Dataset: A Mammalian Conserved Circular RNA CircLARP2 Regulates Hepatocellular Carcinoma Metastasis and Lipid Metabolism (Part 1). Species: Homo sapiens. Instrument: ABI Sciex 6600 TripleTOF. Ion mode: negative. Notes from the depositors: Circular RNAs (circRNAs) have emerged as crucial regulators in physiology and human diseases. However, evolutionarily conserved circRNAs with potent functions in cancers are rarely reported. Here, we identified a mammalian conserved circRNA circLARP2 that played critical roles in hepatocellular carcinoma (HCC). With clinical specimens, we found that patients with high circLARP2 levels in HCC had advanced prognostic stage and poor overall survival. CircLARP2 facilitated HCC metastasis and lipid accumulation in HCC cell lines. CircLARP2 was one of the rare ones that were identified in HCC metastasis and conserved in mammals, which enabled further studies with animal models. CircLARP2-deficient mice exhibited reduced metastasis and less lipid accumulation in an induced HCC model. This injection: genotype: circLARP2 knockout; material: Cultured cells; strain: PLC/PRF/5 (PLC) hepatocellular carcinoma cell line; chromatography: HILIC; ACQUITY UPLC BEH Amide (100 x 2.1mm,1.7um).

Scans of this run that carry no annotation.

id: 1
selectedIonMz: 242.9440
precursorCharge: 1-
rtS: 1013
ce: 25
productMz: [174.9559, 146.9608]
int: [1000, 278]

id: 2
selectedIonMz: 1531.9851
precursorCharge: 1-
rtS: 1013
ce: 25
productMz: [1463.9963, 1302.0165, 1249.7811, 698.7697, 546.8320, 417.2420, 295.2642, 281.2494, 267.2334, 258.3551, 222.2478, 215.5777, 215.5568, 178.3825, 166.6425, 152.9959, 137.3948, 100.4111]
int: [406, 130, 134, 113, 123, 161, 139, 1000, 286, 121, 109, 179, 186, 119, 103, 247, 113, 95]

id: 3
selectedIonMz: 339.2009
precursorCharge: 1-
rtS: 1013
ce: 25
productMz: [339.2011, 214.5162, 212.8660, 143.7104]
int: [1000, 24, 22, 28]

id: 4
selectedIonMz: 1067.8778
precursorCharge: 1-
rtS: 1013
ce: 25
productMz: [1007.8526, 568.6232, 151.1153, 114.7186]
int: [1000, 315, 250, 250]

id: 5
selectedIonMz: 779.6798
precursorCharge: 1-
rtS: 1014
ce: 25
productMz: [546.2401, 406.3022, 326.9046, 243.2344, 136.9468, 133.1466, 106.9301, 78.9299]
int: [948, 871, 1000, 835, 773, 877, 768, 736]

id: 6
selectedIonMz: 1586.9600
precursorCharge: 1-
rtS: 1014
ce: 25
productMz: [282.2525, 281.2500, 165.5490, 110.0107, 91.9738, 76.8463]
int: [413, 1000, 360, 357, 409, 420]

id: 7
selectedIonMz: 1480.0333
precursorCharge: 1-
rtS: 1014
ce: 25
productMz: [1480.0137, 723.4995, 699.4987, 459.2546, 441.2423, 435.2537, 417.2428, 415.2295, 309.2818, 307.2652, 305.2496, 301.9493, 282.2533, 281.2496, 279.2336, 152.9955, 96.9692, 78.9582]
int: [88, 98, 121, 36, 83, 77, 255, 34, 37, 39, 253, 43, 50, 1000, 148, 430, 41, 264]

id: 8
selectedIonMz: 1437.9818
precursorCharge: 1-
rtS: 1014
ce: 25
productMz: [1437.9863, 843.4614, 831.4592, 817.4340, 553.1036, 417.2420, 389.2119, 295.2677, 281.2498, 269.2479, 267.2331, 255.2342, 253.2178, 241.2186, 236.7492, 198.1572, 152.9953, 78.9582]
int: [690, 79, 128, 121, 79, 123, 87, 96, 1000, 192, 390, 468, 312, 117, 80, 66, 428, 145]

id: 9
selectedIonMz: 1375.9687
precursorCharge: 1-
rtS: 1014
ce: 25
productMz: [1375.9591, 726.4246, 673.4828, 645.4487, 630.2763, 490.7425, 417.2477, 409.2393, 391.2275, 363.1979, 283.2650, 281.2497, 255.2337, 253.2173, 227.2019, 152.9956, 102.8925, 78.9582]
int: [179, 68, 146, 181, 68, 69, 103, 103, 341, 129, 71, 525, 1000, 339, 224, 561, 63, 315]

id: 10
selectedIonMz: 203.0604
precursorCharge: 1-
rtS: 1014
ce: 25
productMz: [203.0607, 201.0444, 175.9413, 161.0129, 160.8931, 159.8941, 158.9973, 156.9993, 118.9658, 116.9396, 115.9204, 114.9377, 99.9242]
int: [270, 33, 33, 1000, 94, 35, 33, 57, 102, 31, 61, 150, 38]

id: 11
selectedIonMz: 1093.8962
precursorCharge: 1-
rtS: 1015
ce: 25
productMz: [1033.8750, 872.7444, 751.6121, 577.3924, 543.6311, 301.9581, 281.2510, 255.2337]
int: [1000, 381, 417, 417, 400, 615, 374, 747]

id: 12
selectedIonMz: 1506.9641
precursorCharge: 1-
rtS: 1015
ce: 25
productMz: [1438.9674, 1141.7075, 305.2480, 282.2527, 281.2485, 279.2310, 255.2307, 217.8132, 152.9952, 116.2376, 114.3133, 93.0064, 89.9410, 85.0853, 83.2457, 78.9583]
int: [266, 218, 334, 345, 1000, 257, 361, 210, 511, 229, 207, 205, 191, 243, 190, 214]

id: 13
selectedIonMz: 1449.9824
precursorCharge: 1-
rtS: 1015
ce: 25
productMz: [1449.9790, 857.4659, 855.4603, 831.4577, 829.4471, 417.2419, 389.2113, 281.2496, 279.2326, 255.2345, 254.9453, 253.2178, 152.9952, 78.9580]
int: [342, 143, 37, 62, 135, 143, 77, 1000, 125, 113, 42, 388, 257, 89]

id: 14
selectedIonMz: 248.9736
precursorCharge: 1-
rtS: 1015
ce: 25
productMz: [248.9740, 112.9849]
int: [1000, 746]

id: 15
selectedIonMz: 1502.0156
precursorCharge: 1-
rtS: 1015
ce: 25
productMz: [1502.0038, 1203.0927, 984.1912, 417.2447, 305.2507, 281.2502, 279.2329, 215.0322, 204.9423, 152.9960, 117.6002, 97.3416, 88.0992]
int: [226, 80, 95, 100, 250, 1000, 103, 178, 75, 202, 75, 71, 81]

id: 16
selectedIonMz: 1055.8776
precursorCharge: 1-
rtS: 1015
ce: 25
productMz: [995.8502, 739.6144, 737.7145, 711.5859, 283.2649, 255.2348, 216.0698, 216.0490, 168.0436, 103.0778, 78.9584]
int: [1000, 238, 155, 221, 218, 234, 186, 178, 466, 116, 122]

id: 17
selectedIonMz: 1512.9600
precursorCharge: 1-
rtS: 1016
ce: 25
productMz: [816.1633, 712.9359, 305.1099, 298.3938, 117.0059, 97.3692, 80.6001, 79.1191]
int: [1000, 924, 895, 924, 918, 874, 802, 907]

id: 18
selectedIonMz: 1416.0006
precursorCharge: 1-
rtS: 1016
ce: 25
productMz: [1416.0026, 699.5002, 685.4824, 673.4847, 671.4684, 417.2427, 403.2278, 391.2275, 389.2125, 295.2651, 281.2496, 269.2498, 267.2339, 255.2337, 253.2180, 241.2178, 152.9955, 78.9582]
int: [241, 81, 137, 129, 89, 199, 129, 148, 128, 81, 1000, 162, 373, 456, 313, 97, 727, 447]

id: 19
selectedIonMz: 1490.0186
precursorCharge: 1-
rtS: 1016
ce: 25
productMz: [1490.0048, 891.3619, 534.9644, 401.9229, 295.2649, 281.2499, 279.2340, 253.2188, 215.1158, 200.0144, 152.9953, 123.0595, 98.9761]
int: [354, 155, 157, 142, 296, 1000, 500, 282, 289, 147, 410, 151, 119]

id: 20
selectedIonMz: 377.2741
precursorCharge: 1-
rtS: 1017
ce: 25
productMz: [355.2426, 301.9496, 225.8805, 189.0713, 104.9535]
int: [497, 1000, 427, 471, 842]

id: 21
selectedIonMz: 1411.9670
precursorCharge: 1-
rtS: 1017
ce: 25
productMz: [1411.9730, 1234.3237, 865.5155, 485.4524, 281.2485, 279.2342, 267.2355, 255.2343, 253.2186, 152.9955, 78.9580]
int: [1000, 443, 460, 419, 929, 757, 461, 630, 506, 898, 546]

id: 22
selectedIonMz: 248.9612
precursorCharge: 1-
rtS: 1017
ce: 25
productMz: [112.9849]
int: [1000]

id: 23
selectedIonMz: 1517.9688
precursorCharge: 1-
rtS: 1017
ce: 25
productMz: [1449.9795, 1253.4204, 1129.5492, 886.9438, 767.5428, 714.5516, 433.7935, 281.2496, 253.2189, 216.2438, 201.1634, 152.9958]
int: [341, 147, 153, 171, 134, 128, 131, 1000, 365, 206, 116, 253]

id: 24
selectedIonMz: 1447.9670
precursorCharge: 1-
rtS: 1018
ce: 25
productMz: [1447.9684, 281.2488, 279.2342, 253.2167, 152.9957]
int: [616, 1000, 669, 518, 511]

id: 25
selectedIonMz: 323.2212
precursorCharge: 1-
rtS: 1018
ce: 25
productMz: [323.2214, 255.2335, 254.9200, 145.9825, 142.0748, 112.9854, 102.9560]
int: [290, 1000, 110, 100, 106, 101, 287]

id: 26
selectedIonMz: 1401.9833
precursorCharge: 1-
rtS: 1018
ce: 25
productMz: [1401.9943, 673.4802, 671.4680, 417.2429, 409.2392, 407.2203, 391.2271, 389.2099, 301.9004, 282.2541, 281.2498, 255.2338, 254.2220, 253.2181, 227.2017, 152.9954, 96.9690, 78.9581]
int: [213, 278, 209, 197, 100, 145, 232, 289, 81, 76, 1000, 714, 82, 849, 74, 807, 71, 529]

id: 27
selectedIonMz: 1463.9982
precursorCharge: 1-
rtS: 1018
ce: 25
productMz: [1464.0002, 857.4645, 845.4756, 843.4577, 692.0588, 618.0674, 417.2410, 403.2274, 301.8968, 295.2657, 281.2497, 279.2325, 269.2490, 267.2342, 255.2338, 253.2173, 152.9955, 78.9580]
int: [420, 159, 51, 132, 43, 45, 168, 70, 44, 76, 1000, 82, 46, 321, 51, 113, 253, 82]

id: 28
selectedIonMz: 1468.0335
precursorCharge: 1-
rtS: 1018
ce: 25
productMz: [1468.0138, 713.5172, 711.5021, 699.4998, 697.4855, 435.2530, 433.2411, 431.2589, 417.2454, 415.2284, 295.2656, 281.2498, 279.2339, 267.2345, 170.1124, 152.9954, 96.9688, 78.9582]
int: [117, 114, 92, 93, 91, 92, 35, 75, 226, 165, 266, 1000, 531, 85, 36, 518, 53, 342]

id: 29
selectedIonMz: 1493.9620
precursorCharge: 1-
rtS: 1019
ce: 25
productMz: [1425.9857, 831.4660, 417.2443, 391.2277, 281.2490, 268.2925, 255.2332, 216.1426, 209.8086, 199.0475, 152.9957, 146.0521, 86.0584, 78.9581]
int: [433, 342, 137, 174, 1000, 122, 790, 187, 119, 130, 502, 111, 104, 185]

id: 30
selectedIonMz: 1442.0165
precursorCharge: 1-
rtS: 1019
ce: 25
productMz: [1442.0127, 699.4998, 685.4827, 435.2547, 421.2383, 417.2424, 403.2275, 389.2107, 295.2660, 281.2496, 279.2338, 269.2504, 267.2341, 255.2344, 253.2184, 152.9955, 96.9688, 78.9582]
int: [115, 151, 133, 85, 51, 250, 117, 49, 88, 1000, 91, 41, 334, 53, 101, 485, 33, 315]
